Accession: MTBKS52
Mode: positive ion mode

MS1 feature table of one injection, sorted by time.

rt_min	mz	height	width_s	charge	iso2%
15.22	648.634	7.4e1	5	-	-
15.22	664.663	4.8e1	6	-	-
15.23	513.487	3.1e1	5	-	-
15.24	493.425	2.0e1	8	-	-
15.24	557.462	1.8e1	5	-	-
15.25	512.522	8.3e1	5	-	-
15.25	482.467	7.6e1	8	-	-
15.25	555.557	4.4e1	3	-	-
15.25	744.777	1.3e1	4	-	-
15.25	101.505	3.7e1	6	-	-
15.26	587.523	3.1e1	4	-	-
15.26	714.705	2.8e1	5	-	-
15.26	115.962	2.5e1	4	-	-
15.27	478.437	3.2e1	5	-	-
15.28	544.490	5.2e1	5	-	-
15.28	456.445	2.8e1	5	-	-
15.29	585.481	1.9e1	5	-	-
15.30	648.648	8.0e1	3	-	-
15.30	587.534	4.2e1	3	-	-
15.31	114.012	3.6e1	4	-	-
15.31	635.634	4.8e1	5	-	-
15.31	573.500	4.7e1	3	-	-
15.32	144.986	9.0e1	11	-	-
15.33	676.671	5.6e1	7	-	-
15.33	698.642	3.6e1	5	-	-
15.33	673.648	3.3e1	5	-	-
15.34	523.494	5.1e1	7	-	-
15.34	302.889	2.4e1	5	-	-
15.35	498.492	6.2e1	3	-	-
15.35	511.502	5.6e1	6	-	-
15.35	284.907	4.6e1	6	-	-
15.35	452.393	2.4e1	5	-	-
15.36	506.475	8.2e1	7	-	-
15.36	614.574	6.2e1	4	-	-
15.36	672.649	5.1e1	3	-	-
15.36	243.879	4.1e1	7	-	-
15.36	520.479	8.9e1	5	-	-
15.36	677.658	3.4e1	5	-	-
15.36	114.017	3.1e1	5	-	-
15.37	593.575	6.8e1	8	-	-
15.37	427.301	6.7e1	6	-	-
15.37	678.664	4.6e1	5	-	-
15.37	142.996	4.1e1	4	-	-
15.37	521.470	3.8e1	5	-	-
15.37	704.705	3.7e1	3	-	-
15.38	602.566	8.6e1	5	-	-
15.38	662.640	6.3e1	4	-	-
15.38	649.643	4.9e1	4	-	-
15.38	146.980	4.3e1	11	-	-
15.39	632.620	8.8e1	6	-	-
15.39	140.995	7.8e1	5	-	-
15.39	145.958	5.8e1	4	-	-
15.40	638.641	7.7e1	3	-	-
15.40	635.623	6.9e1	4	-	-
15.40	671.633	3.1e1	3	-	-
15.41	664.643	7.1e1	2	-	-
15.42	158.968	4.1e1	4	-	-
15.42	719.714	1.8e1	3	-	-
15.42	624.628	8.4e1	5	-	-
15.42	525.512	6.6e1	10	-	-
15.42	563.517	6.2e1	3	-	-
15.42	537.490	5.0e1	5	-	-
15.42	683.610	2.1e1	6	-	-
15.42	556.439	1.7e1	5	-	-
15.43	676.664	6.3e1	7	-	-
15.43	499.491	3.6e1	6	-	-
15.45	115.966	2.1e1	3	-	-
15.46	101.510	3.6e1	5	-	-
15.47	728.683	2.9e1	3	-	-
15.47	494.471	7.9e1	4	-	-
15.47	623.628	5.7e1	3	-	-
15.47	698.644	5.1e1	10	-	-
15.48	498.493	8.3e1	4	-	-
15.48	158.964	3.5e1	5	-	-
15.50	642.597	6.6e1	7	-	-
15.50	557.520	3.0e1	4	-	-
15.50	313.884	1.7e1	5	-	-
15.51	658.624	7.0e1	4	-	-
15.51	623.617	5.4e1	5	-	-
15.51	559.470	3.6e1	5	-	-
15.51	101.504	2.3e1	4	-	-
15.51	685.605	2.2e1	5	-	-
15.52	546.504	9.1e1	9	-	-
15.53	454.435	3.6e1	3	-	-
15.53	628.574	7.0e1	9	-	-
15.53	518.473	5.9e1	4	-	-
15.53	484.454	5.1e1	7	-	-
15.53	544.472	3.9e1	5	-	-
15.54	607.576	6.1e1	5	-	-
15.55	577.552	8.0e1	6	-	-
15.55	704.704	4.5e1	4	-	-
15.55	101.509	2.8e1	6	-	-
15.56	569.563	5.0e1	4	-	-
15.56	145.958	4.3e1	3	-	-
15.56	601.517	2.8e1	4	-	-
15.57	652.643	6.5e1	5	-	-
15.58	662.657	9.1e1	5	-	-
15.58	595.605	7.8e1	4	-	-
15.58	672.638	6.4e1	8	-	-
15.58	142.992	3.4e1	4	-	-
15.58	100.014	3.7e1	8	-	-
15.58	504.457	3.6e1	4	-	-
15.58	667.609	2.7e1	5	-	-
15.58	599.558	2.7e1	4	-	-
15.58	487.344	2.2e1	5	-	-
15.59	482.472	7.4e1	8	-	-
15.59	542.555	6.5e1	6	-	-
15.59	509.470	3.7e1	5	-	-
15.59	677.651	3.6e1	4	-	-
15.60	577.526	6.9e1	3	-	-
15.60	692.688	5.7e1	3	-	-
15.61	496.489	9.1e1	2	-	-
15.61	506.460	5.8e1	7	-	-
15.61	654.665	4.6e1	4	-	-
15.61	702.687	4.1e1	4	-	-
15.61	497.425	2.2e1	5	-	-
15.61	597.674	2.2e1	5	-	-
15.62	527.511	6.7e1	3	-	-
15.62	502.462	2.1e1	5	-	-
15.63	688.692	7.2e1	6	-	-
15.63	730.718	2.9e1	5	-	-
15.64	600.544	8.3e1	5	-	-
15.64	637.631	6.4e1	5	-	-
15.64	704.698	4.6e1	5	-	-
15.64	555.573	7.4e1	4	-	-
15.65	140.997	6.9e1	7	-	-
15.65	145.951	3.5e1	8	-	-
15.65	599.489	2.8e1	5	-	-
15.65	454.417	2.1e1	5	-	-
15.66	494.475	6.7e1	4	-	-
15.66	530.451	4.0e1	5	-	-
15.67	628.576	9.1e1	3	-	-
15.67	581.571	8.7e1	5	-	-
15.67	498.489	7.2e1	8	-	-
15.67	696.654	4.4e1	4	-	-
15.67	742.678	2.7e1	4	-	-
15.68	607.592	8.0e1	3	-	-
15.68	110.019	7.0e1	31	-	-
15.68	518.468	5.9e1	3	-	-
15.68	547.492	4.8e1	4	-	-
15.68	408.324	3.0e1	7	-	-
15.68	456.472	2.9e1	5	-	-
15.68	442.422	2.2e1	4	-	-
15.69	492.449	5.0e1	8	-	-
15.69	639.624	4.7e1	4	-	-
15.69	509.489	4.7e1	5	-	-
15.69	539.526	7.7e1	4	-	-
15.70	525.509	6.6e1	4	-	-
15.70	685.597	2.2e1	3	-	-
15.71	672.644	6.6e1	6	-	-
15.71	651.651	6.5e1	5	-	-
15.71	558.485	5.0e1	4	-	-
15.71	306.891	1.7e1	5	-	-
15.72	673.641	5.7e1	6	-	-
15.72	666.710	5.0e1	3	-	-
15.72	499.512	3.1e1	5	-	-
15.73	494.465	7.4e1	4	-	-
15.73	688.674	7.2e1	7	-	-
15.73	506.471	6.8e1	5	-	-
15.73	484.484	5.9e1	8	-	-
15.73	732.700	2.8e1	4	-	-
15.74	563.530	8.6e1	5	-	-
15.74	631.590	6.0e1	6	-	-
15.74	100.011	3.7e1	5	-	-
15.75	591.563	9.1e1	4	-	-
15.75	158.965	3.6e1	6	-	-
15.75	702.680	5.7e1	3	-	-
15.75	665.649	4.7e1	3	-	-
15.77	652.674	9.1e1	5	-	-
15.77	597.599	5.9e1	8	-	-
15.77	684.627	4.4e1	5	-	-
15.77	509.478	4.3e1	3	-	-
15.79	734.746	2.7e1	4	-	-
15.79	543.535	2.6e1	4	-	-
15.79	103.958	2.5e1	8	-	-
15.79	101.009	2.2e1	6	-	-
15.80	691.682	3.6e1	5	-	-
15.80	718.766	2.7e1	4	-	-
15.80	397.211	2.9e1	4	-	-
15.81	143.963	7.3e1	3	-	-
15.81	713.649	2.1e1	5	-	-
15.81	571.478	2.0e1	4	-	-
15.82	492.439	5.0e1	2	-	-
15.83	393.238	1.5e1	5	-	-
15.84	139.989	7.6e1	8	-	-
15.84	506.469	7.5e1	12	-	-
15.84	609.601	7.4e1	4	-	-
15.84	717.665	2.1e1	4	-	-
15.84	505.405	1.3e1	4	-	-
15.85	186.982	7.2e1	11	-	-
15.85	688.672	7.2e1	5	-	-
15.85	587.513	4.5e1	5	-	-
15.85	541.408	1.5e1	5	-	-
15.86	591.568	9.0e1	8	-	-
15.86	637.601	6.3e1	4	-	-
15.86	603.573	7.8e1	5	-	-
15.86	558.496	5.3e1	2	-	-
15.86	732.681	2.4e1	5	-	-
15.87	642.590	8.3e1	6	-	-
15.87	532.485	8.0e1	5	-	-
15.88	551.530	8.7e1	8	-	-
15.88	226.955	6.2e1	5	-	-
15.88	480.445	5.3e1	4	-	-
15.88	699.662	2.7e1	3	-	-
15.88	100.011	2.1e1	6	-	-
15.89	537.517	8.1e1	5	-	-
15.91	539.525	8.0e1	5	-	-
15.91	113.017	5.4e1	12	-	-
15.91	499.488	4.8e1	9	-	-
15.92	158.969	5.2e1	6	-	-
15.92	682.685	3.7e1	5	-	-
15.92	393.302	1.8e1	2	-	-
15.92	103.950	1.6e1	4	-	-
15.93	623.647	6.0e1	4	-	-
15.93	702.673	6.0e1	11	-	-
15.93	384.350	4.6e1	3	-	-
15.93	726.726	3.3e1	4	-	-
15.93	533.527	2.8e1	4	-	-
15.94	679.667	4.0e1	6	-	-
15.95	584.586	7.4e1	3	-	-
15.95	441.323	5.4e1	7	-	-
15.96	703.674	4.6e1	6	-	-
15.96	507.452	4.6e1	4	-	-
15.96	626.678	3.1e1	4	-	-
15.96	143.964	7.2e1	4	-	-
15.96	617.565	7.0e1	6	-	-
15.96	485.490	2.9e1	6	-	-
15.96	407.324	2.5e1	5	-	-
15.97	656.620	8.2e1	7	-	-
15.97	718.719	4.6e1	4	-	-
15.98	547.475	4.7e1	3	-	-
15.99	686.651	7.4e1	6	-	-
15.99	498.495	7.3e1	3	-	-
15.99	102.079	2.3e1	4	-	-
16.00	609.593	8.3e1	5	-	-
16.00	513.514	4.3e1	5	-	-
16.00	675.690	4.1e1	4	-	-
16.00	485.336	3.5e1	4	-	-
16.01	678.681	8.7e1	7	-	-
16.01	535.480	5.4e1	9	-	-
16.01	597.567	3.7e1	4	-	-
16.01	754.730	2.2e1	5	-	-
16.01	129.992	2.0e1	7	-	-
16.02	441.309	3.7e1	3	-	-
16.02	617.583	7.6e1	8	-	-
16.02	143.960	6.6e1	4	-	-
16.02	704.680	6.3e1	6	-	-
16.03	716.703	6.3e1	3	-	-
16.04	112.518	4.5e1	16	-	-
16.04	669.594	2.7e1	5	-	-
16.04	570.445	2.5e1	4	-	-
16.05	144.983	9.2e1	5	-	-
16.05	575.519	7.5e1	5	-	-
16.05	663.672	5.6e1	5	-	-
16.06	609.606	8.5e1	6	-	-
16.06	551.535	8.3e1	6	-	-
16.06	722.699	3.4e1	10	-	-
16.06	571.588	3.1e1	4	-	-
16.07	563.538	7.8e1	3	-	-
16.07	704.699	7.4e1	13	-	-
16.07	470.471	3.4e1	6	-	-
16.08	560.512	8.9e1	4	-	-
16.08	542.542	7.2e1	6	-	-
16.08	383.307	3.0e1	5	-	-
16.09	532.487	6.2e1	6	-	-
16.09	102.090	2.3e1	5	-	-
16.10	100.507	5.6e1	6	-	-
16.10	223.991	4.6e1	5	-	-
16.11	508.484	9.2e1	12	-	-
16.11	626.602	8.6e1	7	-	-
16.11	494.464	6.8e1	5	-	-
16.11	186.979	6.6e1	3	-	-
16.12	694.683	5.4e1	5	-	-
16.13	149.933	1.5e1	6	-	-
16.13	635.609	7.2e1	5	-	-
16.13	718.705	4.8e1	6	-	-
16.14	652.652	9.2e1	7	-	-
16.14	413.271	4.8e1	5	-	-
16.14	557.552	3.5e1	4	-	-
16.15	563.530	8.0e1	8	-	-
16.15	647.625	7.6e1	6	-	-
16.15	139.991	4.5e1	6	-	-
16.16	520.482	7.9e1	4	-	-
16.16	100.511	5.0e1	6	-	-
16.16	497.470	2.8e1	3	-	-
16.16	129.990	2.5e1	6	-	-
16.17	598.591	8.3e1	7	-	-
16.17	549.508	6.0e1	3	-	-
16.17	643.627	5.1e1	7	-	-
16.18	498.503	9.1e1	8	-	-
16.18	143.964	5.8e1	5	-	-
16.18	658.630	9.1e1	3	-	-
16.18	158.961	5.7e1	10	-	-
16.19	495.461	2.3e1	4	-	-
16.19	754.709	2.3e1	4	-	-
16.20	699.632	3.6e1	4	-	-
16.21	689.677	5.3e1	5	-	-
16.22	617.579	8.6e1	5	-	-
16.22	525.523	5.1e1	6	-	-
16.22	182.974	4.8e1	6	-	-
16.23	496.479	8.3e1	6	-	-
16.23	542.540	7.4e1	8	-	-
16.23	100.506	3.3e1	6	-	-
16.24	111.520	4.8e1	3	-	-
16.24	678.670	8.0e1	2	-	-
16.24	587.526	6.0e1	5	-	-
16.24	734.754	3.8e1	4	-	-
16.24	640.537	3.4e1	4	-	-
16.25	589.552	8.4e1	10	-	-
16.25	139.987	3.5e1	7	-	-
16.26	454.423	3.1e1	4	-	-
16.26	103.953	2.5e1	5	-	-
16.27	158.967	6.9e1	5	-	-
16.27	671.618	3.2e1	4	-	-
16.28	595.590	8.9e1	5	-	-
16.28	506.465	6.0e1	5	-	-
16.29	678.658	8.3e1	4	-	-
16.29	572.510	6.9e1	6	-	-
16.29	558.509	5.7e1	5	-	-
16.29	110.022	3.6e1	4	-	-
16.29	515.343	2.2e1	4	-	-
16.29	112.516	1.9e1	4	-	-
16.29	111.524	3.0e1	5	-	-
16.29	103.958	2.9e1	6	-	-
16.29	100.510	2.8e1	7	-	-
16.29	456.467	2.4e1	4	-	-
16.30	520.481	8.2e1	3	-	-
16.30	182.980	4.5e1	5	-	-
16.31	706.717	6.7e1	7	-	-
16.31	478.448	2.8e1	5	-	-
16.32	649.618	7.3e1	6	-	-
16.32	561.494	4.9e1	6	-	-
16.33	511.506	5.2e1	4	-	-
16.33	547.497	4.8e1	9	-	-
16.33	517.431	2.6e1	8	-	-
16.34	619.604	8.5e1	3	-	-
16.34	537.516	6.0e1	4	-	-
16.34	509.492	3.8e1	4	-	-
16.35	556.561	8.3e1	3	-	-
16.35	716.702	5.6e1	4	-	-
16.35	673.603	4.6e1	6	-	-
16.35	707.706	3.6e1	4	-	-
16.35	519.456	3.3e1	6	-	-
16.35	115.087	3.1e1	10	-	-
16.35	520.476	7.9e1	7	-	-
16.35	600.554	7.4e1	5	-	-
16.35	586.526	7.2e1	4	-	-
16.35	718.720	4.8e1	5	-	-
16.35	925.642	2.9e1	5	-	-
16.36	628.579	8.4e1	7	-	-
16.36	535.484	7.2e1	10	-	-
16.36	687.658	4.9e1	7	-	-
16.37	658.614	8.0e1	5	-	-
16.37	441.370	3.9e1	3	-	-
16.37	384.341	3.2e1	3	-	-
16.37	776.769	2.4e1	5	-	-
16.38	663.657	7.0e1	4	-	-
16.38	265.962	6.2e1	3	-	-
16.38	726.635	2.2e1	4	-	-
16.40	623.611	7.9e1	4	-	-
16.40	612.592	7.9e1	5	-	-
16.40	584.563	6.2e1	5	-	-
16.40	703.697	4.0e1	4	-	-
16.40	481.431	2.1e1	6	-	-
16.41	553.543	7.8e1	4	-	-
16.41	523.478	4.0e1	4	-	-
16.41	487.414	2.9e1	5	-	-
16.42	658.633	8.6e1	6	-	-
16.42	613.541	5.2e1	6	-	-
16.42	103.956	3.1e1	8	-	-
16.43	672.643	8.5e1	8	-	-
16.43	591.559	8.0e1	4	-	-
16.43	406.322	7.9e1	3	-	-
16.43	542.557	6.1e1	4	-	-
16.43	747.712	2.0e1	4	-	-
16.44	577.548	8.4e1	3	-	-
16.44	670.606	6.0e1	4	-	-
16.44	708.713	4.2e1	5	-	-
16.44	480.444	3.7e1	6	-	-
16.44	490.413	3.1e1	5	-	-
16.45	605.573	9.0e1	4	-	-
16.46	600.539	7.9e1	6	-	-
16.46	537.513	7.2e1	4	-	-
16.46	639.624	5.9e1	8	-	-
16.46	750.504	2.6e1	4	-	-
16.46	430.912	7.7e1	4	-	-
16.46	615.550	7.2e1	5	-	-
16.46	362.928	4.7e1	2	-	-
16.46	726.655	3.2e1	3	-	-
16.48	615.155	2.3e1	4	-	-
16.49	397.324	8.9e1	3	-	-
16.49	542.540	6.6e1	5	-	-
16.49	679.683	4.9e1	5	-	-
16.50	563.535	7.3e1	5	-	-
16.50	326.870	2.0e1	4	-	-
16.51	583.577	8.5e1	5	-	-
16.51	672.628	7.2e1	7	-	-
16.51	703.690	5.1e1	7	-	-
16.51	733.718	2.3e1	3	-	-
16.51	560.513	9.1e1	6	-	-
